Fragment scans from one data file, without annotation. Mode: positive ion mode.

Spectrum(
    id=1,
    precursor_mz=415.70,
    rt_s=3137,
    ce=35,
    peak_mz=np.array([415.96,412.39,411.21,408.99,407.92,407.14,405.90,404.51,403.51,398.12,397.02,391.76,390.82,390.13,389.51,388.52,387.19,377.85,375.35,373.14,371.91,370.73,367.60,364.71,360.90,359.01,355.99,352.83,351.32,345.90,344.89,343.95,342.66,335.16,326.92,324.92]),
    int=np.array([165,83,48,118,86,170,377,72,145,252,172,143,55,91,72,562,126,58,45,117,183,999,50,54,50,57,58,143,47,46,121,68,182,57,84,110])
)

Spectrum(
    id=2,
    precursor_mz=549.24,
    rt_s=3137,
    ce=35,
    peak_mz=np.array([549.62,540.80,540.07,539.27,538.12,537.19,535.49,533.55,531.62,530.83,528.47,522.66,520.88,507.75,506.71,505.67,504.69,494.57,493.44,490.78,489.46,485.66,484.54,482.67,479.80,477.28,476.57,475.57,474.58,460.11,420.29,411.84,406.34,403.13,401.20,330.23]),
    int=np.array([171,231,630,313,271,566,218,430,278,668,157,242,116,440,153,289,459,159,118,196,186,136,999,248,160,178,184,410,199,162,694,196,216,142,125,452])
)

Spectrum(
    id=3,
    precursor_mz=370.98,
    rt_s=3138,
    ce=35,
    peak_mz=np.array([370.88,367.81,365.91,365.18,362.87,361.80,360.96,359.49,358.65,357.10,356.14,355.27,354.12,353.19,352.46,351.49,347.83,346.81,345.85,344.78,343.92,342.88,342.21,336.18,330.05,329.08,328.05,326.88,315.08,311.33,310.26,307.90,306.90,299.00,279.00,244.61]),
    int=np.array([999,465,303,253,130,248,376,151,395,126,124,138,174,373,452,181,277,123,154,260,123,223,164,125,200,204,233,474,194,128,157,196,200,149,122,340])
)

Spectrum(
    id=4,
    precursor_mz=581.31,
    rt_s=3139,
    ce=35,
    peak_mz=np.array([571.91,570.89,569.79,569.12,567.05,566.23,565.24,564.32,563.71,562.96,558.34,538.08,537.03,536.32,525.97,523.66,519.36,517.75,516.06,509.58,508.90,504.63,501.05,492.09,488.26,476.44,475.58,462.36,461.20,456.76,390.34,387.82,329.19,313.79,294.64,187.13]),
    int=np.array([88,34,305,236,65,303,46,34,49,58,92,37,41,45,69,45,67,61,63,37,227,32,999,42,50,171,39,66,120,144,30,102,81,34,43,32])
)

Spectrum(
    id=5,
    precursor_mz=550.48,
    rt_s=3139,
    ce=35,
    peak_mz=np.array([550.81,542.77,542.06,541.03,540.38,539.36,538.37,536.70,534.33,533.08,532.16,531.10,524.74,524.02,522.90,509.06,506.73,505.85,495.79,492.33,490.10,488.00,485.96,483.98,482.87,481.79,478.68,476.52,475.76,466.28,459.91,457.91,437.18,434.63,420.63,407.08]),
    int=np.array([304,205,207,770,367,190,309,154,447,382,999,187,235,323,198,260,451,674,156,162,184,206,396,169,176,164,155,214,272,163,332,162,159,259,165,170])
)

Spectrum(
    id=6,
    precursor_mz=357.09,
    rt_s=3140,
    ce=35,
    peak_mz=np.array([356.78,353.72,352.36,351.34,349.93,348.65,347.77,346.75,346.03,343.59,342.58,339.21,338.44,337.42,333.83,332.89,331.83,330.96,329.91,328.94,315.94,314.92,313.88,313.05,311.83,301.99,301.24,297.01,294.01,293.12,286.94,285.99,284.89,283.78,247.74,230.02]),
    int=np.array([999,424,224,427,153,140,322,636,239,148,135,426,463,544,222,175,138,256,424,765,189,199,235,502,177,283,167,174,148,150,293,167,229,234,252,316])
)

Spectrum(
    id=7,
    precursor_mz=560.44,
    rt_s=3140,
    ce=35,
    peak_mz=np.array([552.18,551.05,550.05,548.95,548.16,547.37,546.16,544.84,543.90,542.38,541.64,540.23,536.56,534.70,531.72,522.81,519.94,518.94,517.70,516.73,515.66,503.29,500.95,496.02,494.34,489.20,488.48,487.72,486.76,485.89,476.33,475.03,472.01,470.07,448.56,441.06]),
    int=np.array([204,892,468,279,367,167,375,251,249,999,159,198,166,145,286,170,144,239,153,442,383,158,148,209,194,148,145,204,179,426,159,142,149,253,178,194])
)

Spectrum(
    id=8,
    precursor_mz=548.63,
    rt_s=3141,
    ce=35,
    peak_mz=np.array([548.81,542.56,541.44,540.37,539.40,538.53,536.48,534.25,532.96,532.21,531.07,530.26,522.61,510.68,508.45,507.35,506.42,505.68,504.68,503.64,500.80,492.91,487.37,485.70,484.21,482.48,477.87,476.69,475.53,474.61,473.73,462.42,459.03,457.90,433.94,420.60]),
    int=np.array([375,156,143,488,923,259,566,347,208,263,498,999,206,176,131,278,287,388,485,322,138,237,165,246,214,253,189,332,346,155,291,137,164,273,153,119])
)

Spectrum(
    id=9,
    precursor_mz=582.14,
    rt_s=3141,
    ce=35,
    peak_mz=np.array([572.34,571.20,570.00,567.75,566.62,565.47,564.47,563.85,561.32,558.82,537.65,536.91,526.22,523.98,519.30,517.98,511.26,509.70,508.86,504.98,501.64,500.86,499.15,488.99,488.29,476.50,462.41,457.33,390.29,384.27,313.90]),
    int=np.array([40,41,999,61,157,59,73,98,39,45,33,107,306,65,42,157,38,88,57,42,340,141,34,42,31,643,45,47,32,38,87])
)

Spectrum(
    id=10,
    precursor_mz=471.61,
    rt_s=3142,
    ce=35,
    peak_mz=np.array([471.84,467.23,466.10,464.77,462.37,460.97,460.20,459.11,456.83,455.86,455.18,454.55,453.93,453.04,447.86,445.68,444.84,442.59,431.94,430.04,429.08,427.48,426.28,415.95,412.63,410.82,407.18,403.53,402.78,399.97,397.88,379.86,343.77,313.10,288.23,214.14]),
    int=np.array([330,216,229,267,999,187,227,415,252,285,348,237,286,812,188,477,203,317,188,216,219,654,690,242,188,198,435,397,184,182,243,193,302,613,747,404])
)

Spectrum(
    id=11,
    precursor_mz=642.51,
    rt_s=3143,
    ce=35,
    peak_mz=np.array([642.62,638.37,633.89,632.95,631.21,630.24,629.43,627.70,626.78,625.95,624.50,616.63,615.51,614.44,599.62,598.64,597.76,596.92,590.58,589.47,586.44,585.39,583.01,581.74,580.84,578.25,577.49,574.98,570.35,569.48,568.74,567.62,558.48,552.14,517.04,513.90]),
    int=np.array([154,147,537,999,237,606,384,174,358,107,310,126,124,117,303,198,136,139,139,133,121,115,108,273,174,114,370,184,278,683,154,319,144,202,121,218])
)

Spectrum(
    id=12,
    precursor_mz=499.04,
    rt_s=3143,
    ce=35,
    peak_mz=np.array([490.42,489.64,485.20,481.45,480.60,433.04,392.00,298.28,291.24,284.70,216.06]),
    int=np.array([36,99,32,31,35,49,999,31,82,56,147])
)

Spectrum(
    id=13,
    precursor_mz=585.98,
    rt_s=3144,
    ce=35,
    peak_mz=np.array([585.62,582.58,580.42,578.55,577.47,576.49,573.92,572.64,571.44,570.66,569.06,568.24,567.23,560.87,559.15,549.00,543.67,542.35,541.50,534.18,531.16,529.77,527.24,526.43,518.55,516.27,511.90,501.65,500.93,497.68,496.09,495.08,494.02,478.25,475.60,467.29]),
    int=np.array([934,307,190,197,687,897,703,595,192,444,237,999,419,302,197,194,525,234,825,251,443,219,201,349,227,357,440,390,374,325,291,273,268,286,296,302])
)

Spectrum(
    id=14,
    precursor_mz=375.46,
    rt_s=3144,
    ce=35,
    peak_mz=np.array([372.76,371.98,370.76,369.62,365.86,364.76,363.41,361.32,360.58,358.05,357.07,353.00,351.71,350.72,349.68,348.87,347.90,346.96,336.95,333.87,333.01,331.92,331.03,329.69,319.87,318.82,313.96,312.01,303.88,302.96,300.48,287.97,286.15,264.70,247.98,246.83]),
    int=np.array([165,259,117,452,443,352,406,140,135,333,722,149,348,179,192,319,261,134,124,167,148,939,999,205,178,118,139,145,123,162,179,151,126,381,171,428])
)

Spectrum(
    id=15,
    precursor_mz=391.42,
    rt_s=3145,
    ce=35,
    peak_mz=np.array([391.17,387.79,385.62,383.67,382.44,381.56,380.85,380.17,379.30,376.74,375.95,374.15,373.00,367.78,366.75,365.82,364.92,364.10,363.14,350.94,348.95,347.88,346.84,346.24,338.79,336.12,334.78,333.75,322.89,321.90,320.88,319.85,319.09,317.86,303.81,301.94]),
    int=np.array([462,266,404,227,609,326,362,224,435,280,199,346,294,219,282,338,428,422,339,174,221,999,822,179,176,168,252,167,206,317,193,496,411,367,418,244])
)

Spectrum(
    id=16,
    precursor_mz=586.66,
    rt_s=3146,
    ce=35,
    peak_mz=np.array([586.65,577.68,576.23,575.04,574.04,573.13,572.04,570.93,569.87,568.97,568.16,566.91,560.28,558.99,543.81,542.60,541.68,539.45,528.67,526.93,525.19,522.90,520.46,514.57,513.36,511.44,501.62,500.79,496.75,495.55,494.33,493.26,477.37,471.12,452.60,329.23]),
    int=np.array([92,356,84,71,409,79,131,377,215,120,204,145,107,57,53,109,87,57,58,51,84,60,95,72,195,77,134,999,87,69,66,145,65,117,70,52])
)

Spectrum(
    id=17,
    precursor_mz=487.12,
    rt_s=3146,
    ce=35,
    peak_mz=np.array([480.32,478.94,477.88,476.85,475.77,474.70,472.86,471.97,471.21,469.51,468.68,467.92,461.86,460.73,459.37,445.99,444.93,443.87,442.92,433.23,430.35,429.31,427.26,425.20,424.13,422.91,419.82,415.53,414.28,412.97,406.64,400.13,396.77,393.17,312.08,283.94]),
    int=np.array([123,171,999,253,328,184,206,341,184,205,746,269,185,284,194,236,168,217,455,119,135,323,140,200,172,232,225,139,233,225,165,175,194,130,196,141])
)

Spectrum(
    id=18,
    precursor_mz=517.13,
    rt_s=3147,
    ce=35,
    peak_mz=np.array([516.92,511.85,510.91,509.91,508.94,508.02,507.26,505.32,504.70,503.70,502.81,501.96,500.98,500.05,499.14,498.07,496.62,493.81,490.88,488.96,477.53,476.09,474.91,474.03,473.00,461.27,458.54,457.23,456.29,453.78,452.80,444.84,443.85,442.95,433.94,288.25]),
    int=np.array([333,181,350,139,210,755,313,256,232,145,287,480,653,174,732,301,338,170,183,138,182,256,140,569,522,360,183,170,174,148,298,149,144,154,185,999])
)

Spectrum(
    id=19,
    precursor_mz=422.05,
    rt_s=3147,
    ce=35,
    peak_mz=np.array([421.76,419.71,417.07,416.03,413.98,413.15,412.31,411.47,410.10,408.38,406.56,405.29,404.30,403.20,401.83,398.78,397.69,396.81,395.89,394.85,381.90,379.93,378.87,377.82,376.84,365.07,363.96,362.68,361.22,352.82,349.53,348.78,347.30,332.93,331.97,317.94]),
    int=np.array([368,163,188,265,230,295,342,183,176,103,139,252,322,372,131,113,115,153,309,168,121,155,232,483,128,108,246,129,108,123,500,125,125,312,999,155])
)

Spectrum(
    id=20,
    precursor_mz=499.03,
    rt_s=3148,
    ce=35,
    peak_mz=np.array([490.40,489.67,486.75,485.40,481.24,480.39,432.95,391.96,291.31,284.57,216.11]),
    int=np.array([50,115,54,33,65,48,39,999,78,44,214])
)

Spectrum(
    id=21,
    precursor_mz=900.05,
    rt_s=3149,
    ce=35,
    peak_mz=np.array([888.68,887.83,881.87,684.85,684.06,683.08,675.68,674.62,662.11,652.96,648.49,633.60]),
    int=np.array([35,999,56,38,191,50,124,197,85,48,94,73])
)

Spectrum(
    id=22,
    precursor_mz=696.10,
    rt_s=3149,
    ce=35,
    peak_mz=np.array([695.79,687.54,686.50,684.36,683.66,682.84,681.71,680.65,678.52,677.54,660.34,657.92,655.02,653.69,652.58,651.66,640.78,638.67,637.89,633.48,624.88,624.11,623.43,622.07,614.74,612.58,607.86,591.39,589.48,588.63,568.96,567.02,531.53,473.72,392.81,312.05]),
    int=np.array([48,162,999,143,100,47,70,208,176,371,55,40,54,88,99,87,40,59,56,181,83,50,90,62,55,50,40,41,48,73,37,87,39,36,46,48])
)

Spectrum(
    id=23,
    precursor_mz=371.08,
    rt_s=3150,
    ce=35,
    peak_mz=np.array([368.80,367.70,365.80,365.06,363.81,362.62,361.60,360.67,360.03,358.89,356.37,354.16,353.07,352.28,347.91,346.98,344.79,343.97,342.81,331.05,329.85,328.96,327.82,326.93,325.79,319.15,316.57,314.92,313.77,311.34,310.16,307.85,307.01,298.93,244.94,243.97]),
    int=np.array([312,876,600,664,295,448,901,642,458,793,312,471,999,417,685,400,515,435,694,271,365,318,335,763,390,258,382,521,310,419,271,233,399,221,425,352])
)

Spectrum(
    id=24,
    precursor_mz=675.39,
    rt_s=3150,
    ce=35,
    peak_mz=np.array([666.04,665.15,663.72,661.85,660.07,659.29,658.11,657.50,656.85,634.13,633.25,631.60,630.56,629.31,615.50,613.80,612.18,611.03,609.38,608.37,607.76,606.74,603.38,602.14,595.59,589.56,555.36,528.98,518.38,460.36,440.32,353.09,345.32,325.30,274.23,240.04]),
    int=np.array([207,90,41,999,62,84,303,418,269,147,436,50,161,77,133,37,57,212,75,46,64,46,87,66,35,54,31,116,46,151,78,155,146,49,319,71])
)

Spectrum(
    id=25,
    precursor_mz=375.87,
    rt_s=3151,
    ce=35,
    peak_mz=np.array([375.81,373.55,372.41,370.44,369.71,366.66,365.78,364.87,363.89,360.57,358.09,356.92,352.89,351.85,350.84,349.68,348.66,347.84,347.06,334.77,332.86,331.81,330.88,329.86,321.83,319.95,318.95,317.25,313.90,311.82,305.28,303.08,287.75,264.56,248.94,246.81]),
    int=np.array([383,223,212,150,177,352,248,125,500,199,459,396,203,146,209,376,225,258,155,228,404,999,579,166,121,160,120,118,230,290,172,167,153,338,145,379])
)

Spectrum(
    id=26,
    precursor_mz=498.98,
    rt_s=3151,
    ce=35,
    peak_mz=np.array([489.68,481.23,432.82,391.96,291.21,284.55,216.11]),
    int=np.array([87,33,45,999,65,40,276])
)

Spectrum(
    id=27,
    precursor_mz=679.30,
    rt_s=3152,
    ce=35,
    peak_mz=np.array([679.59,674.57,670.60,669.75,668.95,667.72,666.75,663.88,662.68,661.55,660.86,659.61,653.07,651.96,637.49,635.39,634.55,633.10,625.70,622.99,620.79,618.77,617.68,615.41,614.60,613.37,609.75,607.62,605.95,605.08,570.72,569.19,563.10,551.77,531.98,498.39]),
    int=np.array([384,138,351,383,379,347,941,407,481,881,999,286,175,145,300,265,192,131,140,314,317,136,397,192,557,287,132,156,288,355,270,188,170,224,125,205])
)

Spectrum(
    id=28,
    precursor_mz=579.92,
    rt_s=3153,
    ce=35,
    peak_mz=np.array([579.80,571.38,570.40,569.66,568.62,567.52,566.50,565.40,564.63,563.53,562.34,561.33,559.36,554.59,553.51,537.91,536.76,535.72,534.99,522.79,521.85,519.88,518.82,517.99,517.25,514.98,512.67,510.32,508.92,507.40,506.11,504.08,500.04,491.85,472.05,450.70]),
    int=np.array([236,390,733,172,544,859,432,344,803,314,526,999,249,257,281,346,416,433,305,189,261,216,198,259,306,234,259,237,276,623,193,300,198,231,169,295])
)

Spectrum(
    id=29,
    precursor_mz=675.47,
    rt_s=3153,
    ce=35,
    peak_mz=np.array([665.95,662.99,661.88,660.18,659.21,658.11,657.29,634.54,633.51,632.48,631.13,630.34,629.31,617.40,615.66,614.70,612.58,611.86,611.01,609.58,608.51,607.68,606.52,603.52,602.56,591.14,555.41,533.51,529.21,460.41,440.41,353.12,345.26,325.17,274.21,240.17]),
    int=np.array([320,37,999,85,43,396,722,44,546,116,111,80,71,45,108,54,40,49,175,80,56,58,48,39,53,36,46,38,144,143,75,129,148,67,316,67])
)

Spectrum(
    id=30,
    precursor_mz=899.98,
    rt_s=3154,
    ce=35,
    peak_mz=np.array([887.75,881.67,684.92,684.06,682.93,675.75,674.78,662.09,652.99,648.42,633.51]),
    int=np.array([999,61,40,236,37,109,157,107,34,79,57])
)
